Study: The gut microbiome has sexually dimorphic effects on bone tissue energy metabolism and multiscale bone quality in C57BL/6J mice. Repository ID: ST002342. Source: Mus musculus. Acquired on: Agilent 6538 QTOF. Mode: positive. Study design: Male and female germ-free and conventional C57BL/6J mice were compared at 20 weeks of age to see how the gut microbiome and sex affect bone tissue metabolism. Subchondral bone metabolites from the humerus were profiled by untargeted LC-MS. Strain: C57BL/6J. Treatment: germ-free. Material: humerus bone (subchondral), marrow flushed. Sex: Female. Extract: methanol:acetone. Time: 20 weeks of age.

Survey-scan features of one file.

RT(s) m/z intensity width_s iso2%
112 869.474 6.5e3 5 -
113 102.088 9.7e4 84 -
113 825.561 5.2e4 15 -
115 407.182 2.5e4 26 -
115 407.217 8.6e3 14 -
115 560.497 7.6e3 10 -
116 123.054 4.5e4 11 -
116 203.011 1.2e4 30 -
116 240.149 9.0e3 12 -
116 429.163 6.7e3 7 -
117 284.203 6.9e4 16 -
117 239.142 6.9e4 18 -
117 197.001 2.1e4 18 -
117 218.982 1.8e4 20 -
117 368.417 1.6e4 29 -
117 912.615 1.5e4 53 -
117 135.001 1.4e4 49 -
117 133.084 8.5e3 15 -
117 479.241 6.6e3 10 -
119 956.638 8.1e3 8 -
120 868.586 6.8e4 12 16
120 324.241 5.6e4 33 -
120 340.355 3.7e4 26 -
120 882.604 1.0e4 7 -
120 553.275 9.5e3 18 -
120 270.975 8.6e3 38 -
121 859.529 3.0e4 12 -
121 841.556 2.0e4 27 -
121 312.322 9.2e3 29 -
121 284.290 8.9e3 25 -
121 373.239 8.8e3 20 -
123 845.516 2.7e5 11 13
123 434.250 4.8e4 8 -
123 261.437 7.8e3 10 -
123 261.465 7.3e3 15 -
123 451.242 6.9e3 10 -
124 138.097 7.6e4 14 -
124 296.205 1.2e4 35 -
124 124.163 6.8e3 11 -
125 261.128 2.2e6 20 2
125 301.122 7.7e3 33 -
125 473.193 6.5e3 14 -
127 328.230 3.0e4 16 -
127 283.172 1.3e4 18 -
127 770.841 9.1e3 26 -
127 838.824 8.7e3 23 -
128 358.222 2.8e4 34 -
128 372.238 2.5e4 34 -
128 430.908 2.4e4 30 -
128 344.209 1.4e4 29 -
128 608.866 6.9e3 23 -
130 566.880 1.4e4 30 -
131 158.959 3.6e4 41 -
131 463.274 2.3e4 11 -
131 903.555 2.3e4 12 -
131 498.891 1.3e4 33 -
131 634.865 1.1e4 27 -
131 597.302 6.5e3 7 -
132 226.948 1.3e5 34 -
132 438.194 4.4e4 19 -
132 362.924 2.0e4 31 -
132 451.212 1.7e4 25 -
132 230.245 9.5e3 18 -
134 889.538 1.7e5 11 16
134 456.264 1.6e5 10 -
134 130.155 1.1e4 46 -
134 104.990 9.7e3 15 -
134 454.283 7.9e3 5 -
134 453.786 7.6e3 7 -
135 515.882 1.0e4 37 -
136 305.154 1.1e6 18 2
136 232.149 7.0e3 16 -
136 104.236 6.8e3 18 -
138 203.046 8.4e3 10 -
138 104.246 6.5e3 23 -
139 137.106 3.2e4 93 -
139 651.855 1.0e4 31 -
139 855.819 8.8e3 25 -
140 206.170 3.1e4 31 -
140 372.252 1.9e4 15 -
140 787.831 9.7e3 25 -
142 120.101 5.2e4 140 -
142 495.231 1.5e4 19 -
142 583.873 1.1e4 31 -
142 345.145 8.1e3 16 -
142 923.804 7.1e3 20 -
143 485.282 3.9e4 11 -
143 447.894 1.5e4 30 -
143 200.950 1.2e4 34 -
143 719.843 1.1e4 26 -
143 947.578 1.0e4 12 -
143 379.913 1.0e4 31 -
143 668.853 7.1e3 15 -
145 478.275 2.0e5 11 -
145 933.562 6.2e4 14 17
145 475.799 2.3e4 12 -
145 351.180 1.9e4 15 -
145 872.807 6.9e3 16 -
146 486.264 1.3e4 5 -
146 539.262 1.1e4 22 -
146 928.606 8.9e3 8 -
146 949.537 8.3e3 5 -
146 668.844 7.5e3 19 -
147 350.184 1.0e5 16 -
147 454.276 1.1e4 12 -
147 804.819 7.7e3 26 -
147 736.831 7.3e3 16 -
147 529.814 6.8e3 11 -
147 551.305 6.5e3 7 -
149 349.176 6.4e5 18 -
149 344.222 1.5e4 16 -
149 600.860 8.5e3 23 -
150 365.153 4.2e4 10 -
150 327.197 2.3e4 16 -
150 212.140 1.4e4 94 -
150 226.152 1.3e4 69 -
151 123.088 8.7e5 20 -
151 243.936 4.4e4 31 -
151 464.885 9.7e3 22 -
151 175.952 7.9e3 14 -
151 617.850 6.8e3 7 -
153 107.965 6.2e4 20 -
153 124.160 7.3e3 14 -
153 532.877 7.3e3 18 -
153 260.925 6.5e3 7 -
153 549.861 6.4e3 5 -
154 507.300 2.4e4 27 -
154 160.132 9.3e3 14 -
154 515.282 6.7e3 7 -
155 250.196 2.2e4 29 -
155 193.159 9.1e3 16 -
155 504.820 7.9e3 8 -
157 500.290 1.1e5 30 -
157 497.812 3.0e4 14 -
157 118.120 2.3e4 153 -
157 977.593 1.4e4 33 -
158 508.280 3.6e4 11 -
158 509.276 1.0e4 8 -
158 993.566 8.1e3 10 -
158 272.178 7.5e3 25 -
160 105.951 6.7e4 132 -
161 393.206 5.4e5 16 4
161 103.952 1.4e5 132 -
161 388.249 4.1e4 15 -
161 371.219 2.2e4 15 -
161 202.987 1.9e4 18 -
161 416.278 1.5e4 15 -
161 476.292 8.9e3 15 -
161 430.908 6.5e3 8 -
162 409.178 1.8e5 12 9
162 160.127 9.5e3 18 -
162 316.980 8.4e3 18 -
165 453.164 1.2e5 76 12
166 181.007 4.2e4 23 -
166 531.288 9.9e3 15 -
168 529.310 1.3e4 31 -
168 537.293 1.0e4 8 -
168 313.048 8.1e3 18 -
168 371.159 7.4e3 11 -
169 137.041 5.8e4 20 -
169 454.209 5.7e4 15 -
169 432.274 4.6e4 15 -
169 455.203 2.9e4 15 -
169 159.025 1.3e4 20 -
169 538.277 1.2e4 11 -
169 415.250 1.1e4 14 -
169 196.982 1.0e4 19 -
169 291.062 7.9e3 16 -
170 124.086 8.5e5 95 -
170 138.101 1.1e5 61 -
170 522.300 4.9e4 31 -
170 530.287 4.1e4 12 -
170 519.823 1.9e4 26 -
170 152.115 1.5e4 98 -
170 140.103 1.3e4 16 -
170 319.132 1.3e4 25 -
170 166.128 1.1e4 98 -
170 527.815 7.8e3 8 -
170 218.962 7.5e3 19 -
172 552.801 9.4e3 12 -
172 486.264 7.3e3 8 -
173 453.201 2.8e5 15 -
173 433.280 9.5e3 12 -
174 437.227 4.2e5 15 4
174 460.307 2.0e4 14 -
174 162.123 1.4e4 125 -
174 259.909 7.8e3 57 -
176 124.163 8.1e3 30 -
177 148.110 1.7e4 119 -
180 134.093 1.6e4 102 -
180 551.322 9.9e3 12 -
180 559.312 9.3e3 11 -
180 104.229 6.8e3 5 -
181 244.072 8.0e3 18 -
181 104.246 6.5e3 12 -
183 544.313 3.0e4 25 -
183 552.801 1.6e4 10 -
183 371.159 1.3e4 10 -
183 560.292 1.0e4 12 -
184 552.302 3.1e4 15 -
